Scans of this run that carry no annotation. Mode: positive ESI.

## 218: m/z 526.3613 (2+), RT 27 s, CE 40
small peaks [<10%]	79.0551, 85.0853, 89.0606, 95.0864, 99.0448, 101.6737, 103.0953, 110.0969, 128.1077, 133.0875, 136.3127, 145.0495, 147.0180, 166.1594, 184.1704, 227.1402, 228.1237, 284.1866, 285.1835, 301.7862, 324.2166, 334.7289, 352.4311, 375.7664, 385.2693, 485.2873, 585.3770, 835.6301, 868.5502, 869.5574
mid-size peaks [10-40%]	81.0708, 84.0816, 123.1174, 202.1078
big peaks [>40%]	102.0920, 526.3621

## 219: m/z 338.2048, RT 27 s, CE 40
small peaks [<10%]	81.9647, 101.0600, 173.1664, 301.7776
big peaks [>40%]	338.2052

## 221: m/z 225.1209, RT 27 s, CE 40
small peaks [<10%]	55.0553, 67.0551, 67.9660, 69.0346, 81.0705, 86.0552, 95.0862, 97.0656, 99.0451, 105.0707, 119.0870, 121.1018, 123.0813, 137.0968, 147.0806, 150.0649, 179.8520, 180.1211, 207.1015
mid-size peaks [10-40%]	69.0458, 165.0912
big peaks [>40%]	225.1208

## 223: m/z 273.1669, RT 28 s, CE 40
small peaks [<10%]	90.9774
big peaks [>40%]	273.1672

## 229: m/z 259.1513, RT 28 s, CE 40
small peaks [<10%]	55.0551, 67.0550, 69.0707, 81.0708, 87.0256, 93.0715, 95.0864, 101.0411, 143.0882, 151.1532, 199.1818, 242.1358, 253.7362
mid-size peaks [10-40%]	146.1178
big peaks [>40%]	86.0972, 259.1519

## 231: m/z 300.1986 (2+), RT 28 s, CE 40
small peaks [<10%]	57.0708, 58.0660, 67.0551, 70.0661, 85.0655, 87.0449, 95.0862, 101.0241, 114.5659, 115.0569, 128.1074, 133.0864, 143.0946, 169.1338, 193.6403, 234.1783, 283.1758, 324.2172, 345.2392
mid-size peaks [10-40%]	62.0609, 81.0707, 84.0816, 89.0605, 99.0448, 115.0396, 145.0499, 159.0656, 202.1077, 216.1233, 250.1545, 302.1963, 416.2285
big peaks [>40%]	102.0920, 123.1173, 193.1388, 300.1991

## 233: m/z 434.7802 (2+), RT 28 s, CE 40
small peaks [<10%]	62.0610, 67.0552, 85.0657, 88.1128, 95.0865, 99.0450, 103.0955, 124.1207, 128.1074, 143.0949, 184.1333, 202.0860, 203.1118, 227.1404, 228.1233, 234.1786, 236.9872, 245.1502, 284.1866, 285.1830, 301.7949, 324.2180, 335.2311, 485.2856, 516.8876, 585.3751, 685.3870, 792.8527
mid-size peaks [10-40%]	81.0708, 84.0816, 123.1173, 145.0498, 334.7285
big peaks [>40%]	102.0920, 202.1077, 434.7809

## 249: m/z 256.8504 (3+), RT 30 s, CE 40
small peaks [<10%]	57.0710, 58.0661, 67.0551, 69.0709, 79.0549, 85.0657, 89.0606, 95.0863, 97.0653, 99.0446, 103.0959, 113.0602, 124.1205, 128.1083, 143.0945, 162.0767, 164.6100, 193.6409, 223.4876, 240.1957, 256.8506, 284.1877, 293.1920, 301.7897, 303.1997, 324.2161
mid-size peaks [10-40%]	62.0609, 81.0707, 84.0816, 145.0497, 202.1079, 302.1969, 345.2403
big peaks [>40%]	102.0920, 123.1173, 193.1389

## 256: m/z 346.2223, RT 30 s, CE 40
mid-size peaks [10-40%]	109.0658, 111.0446, 125.0608, 158.0448, 311.1491
big peaks [>40%]	74.0975, 88.1130, 97.0658, 99.0451, 101.0606, 102.1286, 113.0605, 121.1020, 123.0811, 169.0872, 301.8037

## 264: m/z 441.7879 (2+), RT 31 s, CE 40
small peaks [<10%]	62.0609, 67.0550, 79.0549, 95.0863, 103.0951, 110.0968, 115.0394, 124.1204, 128.1073, 143.0947, 166.1592, 184.1341, 184.1698, 217.1274, 228.1236, 234.1777, 284.1858, 284.6831, 285.1817, 302.1981, 324.2170, 335.2298, 485.2855, 585.3748, 699.4061
mid-size peaks [10-40%]	81.0707, 84.0816, 99.0447, 123.1172, 145.0498, 159.0655, 202.1076, 216.1233, 334.7279
big peaks [>40%]	102.0920, 441.7885

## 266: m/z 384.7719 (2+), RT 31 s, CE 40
small peaks [<10%]	55.0551, 57.0709, 58.0661, 59.0501, 62.0610, 67.0550, 79.0550, 88.1127, 95.0863, 99.0448, 103.0954, 123.0422, 128.1075, 143.0947, 184.1700, 193.1396, 234.1790, 243.1481, 255.1213, 284.1874, 285.1828, 301.7897, 317.8814, 318.2180, 324.2162, 334.7275, 485.2849, 585.3773, 586.3816
mid-size peaks [10-40%]	81.0707, 84.0815, 123.1173, 145.0499, 202.1076
big peaks [>40%]	102.0920, 384.7730

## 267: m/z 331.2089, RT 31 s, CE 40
small peaks [<10%]	331.0883, 331.3035
big peaks [>40%]	331.2094

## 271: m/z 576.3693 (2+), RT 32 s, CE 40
small peaks [<10%]	88.1128, 95.0863, 99.0446, 101.0242, 102.1283, 110.0969, 128.1078, 144.0863, 166.1596, 184.1344, 184.1703, 202.0859, 228.1233, 245.1499, 284.1862, 284.6833, 285.1818, 311.1983, 324.2183, 367.2575, 375.7680, 385.2737, 425.7768, 426.2810, 476.3159, 476.8183, 485.2872, 868.5540, 968.5577
mid-size peaks [10-40%]	81.0707, 84.0816, 123.1174, 145.0497, 202.1077
big peaks [>40%]	102.0920, 576.3707

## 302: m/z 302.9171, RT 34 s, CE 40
small peaks [<10%]	72.9991, 162.8531, 200.9343, 201.9236, 201.9422
mid-size peaks [10-40%]	302.9177
big peaks [>40%]	88.0223

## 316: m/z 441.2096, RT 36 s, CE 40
mid-size peaks [10-40%]	59.0503, 99.0443, 120.9543, 137.0575
big peaks [>40%]	123.0427, 301.7995

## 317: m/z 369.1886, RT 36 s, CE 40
small peaks [<10%]	123.0819, 125.0226, 177.0900, 183.0659, 215.0781, 223.0953, 237.1100, 301.8026
mid-size peaks [10-40%]	59.0502, 123.0426, 179.1053, 181.0834
big peaks [>40%]	101.0604, 102.0639, 369.1873

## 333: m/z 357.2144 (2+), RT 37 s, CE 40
small peaks [<10%]	67.0551, 69.0709, 87.0448, 95.0862, 114.5658, 143.5960, 160.0691, 176.0922, 184.1334, 216.1476, 217.1267, 242.1386, 250.1845, 263.1614, 291.1939, 301.8019, 316.9275, 324.2193, 459.2718
mid-size peaks [10-40%]	58.0660, 84.0816, 88.0222, 102.0920, 115.0395, 143.0944, 145.0497, 202.1077, 250.6563, 416.2286
big peaks [>40%]	81.0707, 99.0447, 123.1173, 159.0655, 216.1234, 250.1545, 357.2154

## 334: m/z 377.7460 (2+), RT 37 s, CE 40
small peaks [<10%]	55.0552, 56.0506, 58.0662, 67.0552, 79.0552, 84.0453, 85.0658, 95.0863, 102.2743, 103.0952, 128.1075, 142.4582, 193.6404, 203.1115, 234.1779, 301.1647, 301.7763, 390.2908, 533.5029, 564.1546, 682.4282
mid-size peaks [10-40%]	62.0610, 84.0816, 93.0707, 99.0450, 121.1015, 145.0500, 302.1964, 324.2168, 371.2185
big peaks [>40%]	81.0707, 102.0921, 123.1174, 193.1390, 202.1080, 377.7466

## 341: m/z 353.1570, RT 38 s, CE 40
small peaks [<10%]	123.0421, 123.0810, 185.9117, 301.7905
big peaks [>40%]	353.1569

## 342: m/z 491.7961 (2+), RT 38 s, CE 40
small peaks [<10%]	79.0553, 97.0653, 101.0241, 113.0601, 123.0816, 133.0654, 162.0768, 168.6203, 301.7989, 322.5381, 385.2350, 387.7346, 392.2458, 653.0826, 807.7838
mid-size peaks [10-40%]	88.1126, 95.0862, 99.0448, 102.0921, 115.0392, 145.0501, 159.0655, 184.1331, 216.1232, 284.1850, 284.6845, 285.1826, 384.7366
big peaks [>40%]	81.0708, 84.0816, 123.1173, 202.1075, 391.7439, 491.7970

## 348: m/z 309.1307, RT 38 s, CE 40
small peaks [<10%]	54.9365, 58.0377, 107.0862, 117.0926, 158.1257, 175.0160, 221.0430, 265.7182, 301.7895, 302.9774
mid-size peaks [10-40%]	57.0344, 59.0500
big peaks [>40%]	309.1314

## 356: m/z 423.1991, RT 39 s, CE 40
small peaks [<10%]	67.0543, 139.8692, 203.1779, 240.2325, 301.7734, 301.8062, 343.0037
big peaks [>40%]	423.1989

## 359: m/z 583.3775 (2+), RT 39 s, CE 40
small peaks [<10%]	81.5474, 99.0449, 114.8918, 115.0396, 145.0504, 192.1500, 234.9655, 285.1825, 301.8044, 485.2796, 590.2143
mid-size peaks [10-40%]	81.0711, 84.0817, 123.1178, 159.0660, 202.1086, 216.1239
big peaks [>40%]	102.0921, 583.3779

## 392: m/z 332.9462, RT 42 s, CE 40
small peaks [<10%]	128.1723, 138.9935, 229.7663
mid-size peaks [10-40%]	59.9911, 203.9394, 301.7847
big peaks [>40%]	88.0223, 116.0532, 332.9472

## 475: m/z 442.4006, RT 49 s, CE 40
small peaks [<10%]	60.0817, 284.9157, 301.7859
big peaks [>40%]	102.1284

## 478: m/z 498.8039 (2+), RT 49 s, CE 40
small peaks [<10%]	81.3626, 87.0448, 88.1130, 95.0861, 95.4511, 106.4251, 120.1878, 153.2966, 167.0364, 184.1339, 227.1396, 296.9515, 301.8072, 324.2152, 419.3279, 522.6235, 730.1691, 768.5105
mid-size peaks [10-40%]	81.0707, 99.0447, 102.0922, 115.0396, 145.0498, 159.0656, 202.1078, 284.1859, 391.7430, 392.2434, 699.4017
big peaks [>40%]	84.0817, 123.1173, 216.1235, 498.8045

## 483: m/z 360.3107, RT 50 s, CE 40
big peaks [>40%]	63.5263, 65.4244, 69.3959, 160.9448, 301.7973

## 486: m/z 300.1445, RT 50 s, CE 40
small peaks [<10%]	89.0604, 93.0582, 282.1338
big peaks [>40%]	106.0658, 300.1448

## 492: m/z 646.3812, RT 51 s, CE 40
big peaks [>40%]	54.5493, 71.2898, 169.1432, 187.3930, 218.3904

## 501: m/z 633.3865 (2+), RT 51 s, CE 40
small peaks [<10%]	103.9722
mid-size peaks [10-40%]	102.9262, 123.1174, 145.0503, 216.1235, 237.2209, 261.2407, 284.1884, 301.7904, 435.3759, 457.0594, 521.5650, 634.9349, 808.1956, 1088.1014
big peaks [>40%]	202.1082, 633.3836

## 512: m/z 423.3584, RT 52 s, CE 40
mid-size peaks [10-40%]	54.8928, 105.0698, 107.0864, 109.1025, 301.8062, 344.3839, 393.6646, 406.3260
big peaks [>40%]	67.0551, 81.0708, 93.0703, 95.0863, 371.2928, 388.3209

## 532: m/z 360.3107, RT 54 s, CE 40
big peaks [>40%]	77.4219, 77.6366, 79.4142, 99.4755, 198.8373, 301.8131, 356.4917

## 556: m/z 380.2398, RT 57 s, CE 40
small peaks [<10%]	195.1227, 301.8008
big peaks [>40%]	88.1128

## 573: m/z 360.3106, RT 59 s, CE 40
big peaks [>40%]	59.1431, 82.6673, 130.2242, 136.2774, 141.5822, 199.2856, 227.4115, 262.2326, 301.7986

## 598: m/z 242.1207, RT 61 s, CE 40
small peaks [<10%]	108.8728, 183.8990
big peaks [>40%]	106.0658, 242.1208

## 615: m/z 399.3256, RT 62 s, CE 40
mid-size peaks [10-40%]	91.0551, 107.0867, 232.1354, 301.8215
big peaks [>40%]	81.0708, 93.0716, 95.0863, 105.0709, 133.1019, 161.1334, 175.1494, 301.7862, 381.3176, 399.3250

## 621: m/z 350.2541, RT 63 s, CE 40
mid-size peaks [10-40%]	87.0633, 107.0535, 109.0327, 113.0607, 128.0901, 135.0841, 139.9832, 143.0896, 218.1577, 301.7936, 333.2777, 341.3066, 350.2573
big peaks [>40%]	105.0738, 133.1051, 171.1204

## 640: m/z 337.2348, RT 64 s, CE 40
small peaks [<10%]	65.9300, 98.0273, 171.9385
big peaks [>40%]	337.2347

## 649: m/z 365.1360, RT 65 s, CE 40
small peaks [<10%]	50.2966, 100.9104, 103.6159, 137.4333
big peaks [>40%]	365.1366

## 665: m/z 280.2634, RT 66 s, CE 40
mid-size peaks [10-40%]	55.0554, 81.0707, 95.0861, 113.0600, 134.0186, 224.9280, 250.2552
big peaks [>40%]	280.2634

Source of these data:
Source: Homo sapiens
MS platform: Thermo Q Exactive HF hybrid Orbitrap
Material: A549 cells
Strain: A549
Treatment: mock infection (DMEM only)
Time: 4 days
Data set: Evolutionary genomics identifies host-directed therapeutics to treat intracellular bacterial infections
